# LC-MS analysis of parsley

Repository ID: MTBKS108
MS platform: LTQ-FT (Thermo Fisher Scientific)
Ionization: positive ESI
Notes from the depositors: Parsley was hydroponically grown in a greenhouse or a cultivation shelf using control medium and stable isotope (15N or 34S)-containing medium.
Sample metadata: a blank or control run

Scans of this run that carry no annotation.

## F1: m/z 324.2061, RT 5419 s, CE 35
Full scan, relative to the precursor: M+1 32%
[268.1880,1.00]

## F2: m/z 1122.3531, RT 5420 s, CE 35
[990.1689,1.00], [890.0952,0.40], [991.1091,0.25], [879.1353,0.21], [878.2587,0.18], [778.2134,0.17], [790.3043,0.16], [839.8038,0.10], [969.8771,0.09], [678.3671,0.09], [1103.9143,0.09], [1008.2727,0.08], [746.3764,0.07], [917.9919,0.06], [1105.3135,0.06], [766.3595,0.06], [1095.2601,0.05], [891.1407,0.05], [971.0597,0.05], [808.3521,0.05], [949.7227,0.04], [841.0209,0.04]

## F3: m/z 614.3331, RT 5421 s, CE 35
[596.5314,1.00], [595.4528,0.69], [567.6179,0.40], [578.4619,0.31], [555.3417,0.30], [553.6558,0.26], [597.3471,0.21], [551.4792,0.19], [331.2850,0.19], [506.9672,0.19], [568.3415,0.16], [525.2557,0.16], [572.9136,0.15], [415.3502,0.11], [586.8369,0.10], [370.8851,0.10], [349.3204,0.10], [563.4659,0.10], [425.4855,0.10], [592.9809,0.10], [481.5258,0.10], [511.3464,0.09]

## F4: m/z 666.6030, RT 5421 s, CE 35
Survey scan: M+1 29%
[648.6690,1.00], [649.5706,0.19], [622.5719,0.18], [635.5766,0.17], [508.4655,0.14], [621.2845,0.12], [543.8831,0.09], [634.4303,0.09], [657.0097,0.09], [630.4746,0.08], [620.3382,0.08], [425.3250,0.08], [548.6337,0.08], [561.6392,0.08], [341.3278,0.07], [610.3348,0.07], [378.4106,0.07], [638.1254,0.07], [494.4941,0.07], [606.6876,0.06], [607.3646,0.06], [413.1055,0.06]

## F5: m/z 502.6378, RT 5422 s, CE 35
[485.5468,1.00], [484.4665,0.85], [466.8095,0.36], [461.3259,0.34], [475.4320,0.30], [373.3052,0.24], [445.4296,0.21], [454.8849,0.20], [440.5398,0.19], [311.0020,0.18], [421.2148,0.17], [265.3192,0.16], [276.2896,0.15], [472.8065,0.15], [342.2292,0.15], [443.7795,0.13], [415.5032,0.13], [447.1523,0.13], [414.3699,0.13], [456.3237,0.13], [446.2549,0.12], [453.2526,0.12]

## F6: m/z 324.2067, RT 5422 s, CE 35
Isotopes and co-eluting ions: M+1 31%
[268.1734,1.00]

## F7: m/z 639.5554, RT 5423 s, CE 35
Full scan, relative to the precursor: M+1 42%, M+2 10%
[621.5009,1.00], [389.4083,0.51], [406.9728,0.37], [620.5184,0.17], [387.3458,0.16], [371.3777,0.12], [611.6124,0.11], [622.4963,0.10], [388.4709,0.08], [593.3884,0.07], [313.1402,0.07], [579.6178,0.06], [553.5894,0.06], [592.5391,0.04], [205.0653,0.04], [385.2452,0.04], [386.7319,0.04]

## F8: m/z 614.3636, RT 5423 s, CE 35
[596.4017,1.00], [567.6630,0.88], [595.4737,0.83], [597.2903,0.25], [568.4496,0.22], [373.3290,0.20], [340.0678,0.19], [569.5668,0.18], [510.1131,0.16], [344.0098,0.16], [538.5781,0.15], [397.1830,0.15], [550.6456,0.14], [484.5914,0.13], [367.4135,0.13], [572.8484,0.13], [453.3631,0.12], [553.3698,0.12], [412.2820,0.11], [533.7367,0.11], [524.9734,0.10], [227.2185,0.10]

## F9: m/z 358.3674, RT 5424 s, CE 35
[340.3397,1.00], [314.2751,0.04]

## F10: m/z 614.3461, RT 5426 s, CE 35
[596.4149,1.00], [595.5355,0.78], [567.6146,0.47], [597.3920,0.35], [307.3203,0.16], [568.6426,0.14], [521.0671,0.14], [572.1603,0.14], [578.0427,0.13], [371.4234,0.13], [237.2388,0.12], [407.2953,0.12], [273.3286,0.12], [282.3491,0.11], [394.8032,0.10], [553.7249,0.10], [509.5403,0.09], [555.6092,0.09], [525.6956,0.09], [332.0055,0.09], [573.2021,0.09], [554.5672,0.09]

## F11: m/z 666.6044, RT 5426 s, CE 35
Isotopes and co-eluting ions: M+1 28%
[648.7495,1.00], [649.5797,0.36], [647.9383,0.34], [296.3015,0.28], [625.0123,0.27], [445.5137,0.24], [592.2997,0.18], [621.2067,0.17], [400.4109,0.16], [585.1844,0.16], [546.1441,0.15], [634.4201,0.15], [440.3492,0.14], [448.3420,0.14], [463.5548,0.13], [465.9745,0.13], [619.7198,0.13], [497.9227,0.12], [572.7601,0.12], [406.8923,0.12], [636.8372,0.12], [283.0865,0.12]

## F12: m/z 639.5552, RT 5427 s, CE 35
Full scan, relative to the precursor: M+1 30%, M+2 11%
[621.5823,1.00], [389.3070,0.73], [406.9197,0.54], [620.7897,0.48], [371.3642,0.31], [611.7447,0.28], [387.2394,0.26], [622.6075,0.17], [369.2521,0.09], [521.5648,0.08], [579.4856,0.07], [189.1862,0.07], [406.1630,0.07], [187.1736,0.07], [593.2484,0.06], [611.0734,0.06], [454.2341,0.06], [606.6279,0.06], [565.5427,0.05], [205.0019,0.05], [451.1892,0.05], [317.0650,0.05]

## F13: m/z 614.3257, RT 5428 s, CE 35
[596.4631,1.00], [595.4744,0.85], [597.3349,0.45], [553.5543,0.43], [567.4495,0.36], [578.0635,0.19], [583.7961,0.17], [331.1059,0.17], [525.7377,0.14], [579.1098,0.14], [281.0206,0.14], [465.2026,0.14], [572.9412,0.13], [586.0759,0.13], [589.1040,0.13], [413.9314,0.13], [441.2502,0.11], [293.1600,0.11], [554.4606,0.11], [581.6651,0.11], [467.3638,0.11], [391.3746,0.10]

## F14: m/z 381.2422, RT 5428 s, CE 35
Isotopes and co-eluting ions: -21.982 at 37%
[363.3518,1.00]

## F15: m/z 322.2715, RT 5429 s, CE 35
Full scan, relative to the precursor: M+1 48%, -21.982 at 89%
[304.3284,1.00], [313.1359,0.51], [169.0700,0.44], [279.2957,0.38], [305.3806,0.37], [294.2509,0.37], [259.0688,0.28], [157.0005,0.26], [167.0999,0.26], [266.2291,0.25], [171.0589,0.25], [181.0618,0.21], [290.7746,0.18], [194.7761,0.18], [153.1377,0.16], [247.1158,0.15], [246.2162,0.15], [306.0280,0.14], [178.0474,0.14], [295.3306,0.14], [193.7973,0.14], [129.1355,0.14]

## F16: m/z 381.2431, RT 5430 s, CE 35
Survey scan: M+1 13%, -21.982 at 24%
[363.2837,1.00], [362.2739,0.13], [323.0485,0.06]

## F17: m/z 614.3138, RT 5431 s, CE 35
[596.5880,1.00], [595.6318,0.90], [567.6053,0.56], [604.6514,0.46], [568.7678,0.43], [553.2339,0.30], [597.5450,0.29], [581.6961,0.28], [569.7233,0.23], [579.4672,0.22], [399.3695,0.21], [321.3068,0.20], [572.3478,0.19], [282.3538,0.17], [525.4510,0.17], [583.3849,0.17], [511.5217,0.16], [473.3215,0.16], [540.4974,0.14], [570.9585,0.14], [546.5375,0.14], [541.8239,0.13]

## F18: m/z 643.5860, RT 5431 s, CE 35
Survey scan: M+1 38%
[625.5843,1.00], [624.9343,0.75], [626.3849,0.28], [389.2714,0.26], [615.5051,0.15], [585.6382,0.15], [390.3503,0.13], [596.5308,0.13], [567.6268,0.12], [356.0574,0.11], [602.2688,0.11], [391.2886,0.11], [581.6984,0.10], [556.6082,0.10], [469.5154,0.09], [433.0319,0.08], [321.2662,0.08], [597.3184,0.08], [397.1373,0.08], [507.9988,0.08], [505.8707,0.08], [437.4381,0.08]

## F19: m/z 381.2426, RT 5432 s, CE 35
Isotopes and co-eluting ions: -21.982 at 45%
[363.3181,1.00], [362.2438,0.09], [293.1802,0.06], [323.1358,0.05], [335.2340,0.05]

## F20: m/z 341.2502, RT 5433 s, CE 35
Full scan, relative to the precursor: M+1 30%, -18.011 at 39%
[323.2687,1.00], [173.0651,0.05]

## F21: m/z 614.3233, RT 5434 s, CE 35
[596.4547,1.00], [595.5837,0.64], [597.2344,0.57], [567.6821,0.50], [283.3163,0.14], [568.9276,0.13], [408.3972,0.12], [351.6678,0.11], [521.3747,0.11], [331.0987,0.11], [554.7258,0.11], [360.7303,0.09], [402.9522,0.08], [557.7703,0.08], [353.2159,0.08], [561.1513,0.08], [577.4869,0.08], [269.2983,0.08], [459.3483,0.08], [483.4353,0.07], [525.3932,0.07], [553.2451,0.07]

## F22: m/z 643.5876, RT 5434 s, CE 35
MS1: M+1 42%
[625.5223,1.00], [643.5802,0.63], [312.2739,0.30], [585.5488,0.19], [596.7670,0.16], [624.6497,0.16], [389.3738,0.15], [433.3002,0.15], [626.4418,0.15], [583.6207,0.15], [391.0272,0.11], [599.3890,0.10], [593.6847,0.09], [523.6176,0.09], [439.4449,0.08], [409.0895,0.08], [353.1302,0.08], [602.3753,0.08], [451.5501,0.08], [311.1690,0.08], [577.9858,0.07], [297.0248,0.07]

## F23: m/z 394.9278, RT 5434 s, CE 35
[377.3782,1.00], [348.3429,0.76], [349.2541,0.58], [376.3524,0.39], [335.1962,0.11], [303.8110,0.08], [337.1582,0.08], [302.3610,0.07], [334.1364,0.07], [267.0559,0.06], [332.3577,0.06], [301.1236,0.05], [306.0336,0.05], [336.3858,0.05], [291.2619,0.05], [223.1557,0.05], [175.1895,0.05], [307.2079,0.04], [241.2375,0.04], [297.1839,0.04], [341.4059,0.04], [361.4376,0.04]

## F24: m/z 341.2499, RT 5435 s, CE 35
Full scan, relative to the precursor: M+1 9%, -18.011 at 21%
[323.2497,1.00], [247.3068,0.06], [173.0811,0.05], [305.3099,0.05]

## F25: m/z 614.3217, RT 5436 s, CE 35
[595.4782,1.00], [596.2989,0.92], [597.2747,0.61], [567.5627,0.48], [307.2650,0.27], [553.4092,0.26], [568.5358,0.24], [463.1528,0.21], [533.5428,0.21], [283.1628,0.19], [555.6155,0.18], [435.2618,0.17], [582.6288,0.14], [551.8502,0.13], [572.0741,0.12], [277.2574,0.11], [526.6287,0.10], [342.2580,0.10], [423.3955,0.10], [278.3090,0.10], [577.4438,0.09], [358.3738,0.09]

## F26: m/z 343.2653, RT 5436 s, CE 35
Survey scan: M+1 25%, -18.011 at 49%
[325.2913,1.00], [324.2956,0.51], [307.3844,0.06], [123.1372,0.05], [301.3574,0.05]

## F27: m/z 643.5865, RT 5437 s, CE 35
[625.2802,1.00], [597.2764,0.28], [626.1678,0.22], [389.4456,0.20], [434.2339,0.16], [445.7765,0.14], [579.3674,0.14], [454.9357,0.14], [273.2440,0.12], [569.6403,0.12], [411.0729,0.11], [607.1278,0.11], [620.0983,0.11], [568.6789,0.10], [585.7488,0.09], [566.9268,0.09], [419.3707,0.09], [311.7083,0.09], [372.2147,0.09], [624.4872,0.08], [491.5103,0.07], [390.3009,0.07]

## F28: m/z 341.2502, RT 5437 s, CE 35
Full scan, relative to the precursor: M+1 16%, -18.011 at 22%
[323.2298,1.00], [173.0267,0.06], [247.2574,0.06]

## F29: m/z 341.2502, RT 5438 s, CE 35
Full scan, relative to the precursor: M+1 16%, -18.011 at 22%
[325.3551,1.00], [324.3149,0.39], [314.3771,0.23], [307.2785,0.08], [301.3069,0.04]

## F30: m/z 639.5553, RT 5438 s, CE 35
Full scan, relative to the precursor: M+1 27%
[389.2787,1.00], [621.5178,0.68], [622.4672,0.67], [407.0782,0.44], [387.3056,0.28], [390.3909,0.26], [611.6574,0.26], [406.3394,0.15], [371.3706,0.15], [623.3898,0.14], [369.3128,0.13], [612.6158,0.13], [595.5782,0.08], [630.8057,0.07], [314.2917,0.07], [604.4020,0.06], [408.0932,0.06], [205.1578,0.06], [580.6621,0.06], [218.8815,0.05], [189.0147,0.05], [603.6202,0.05]
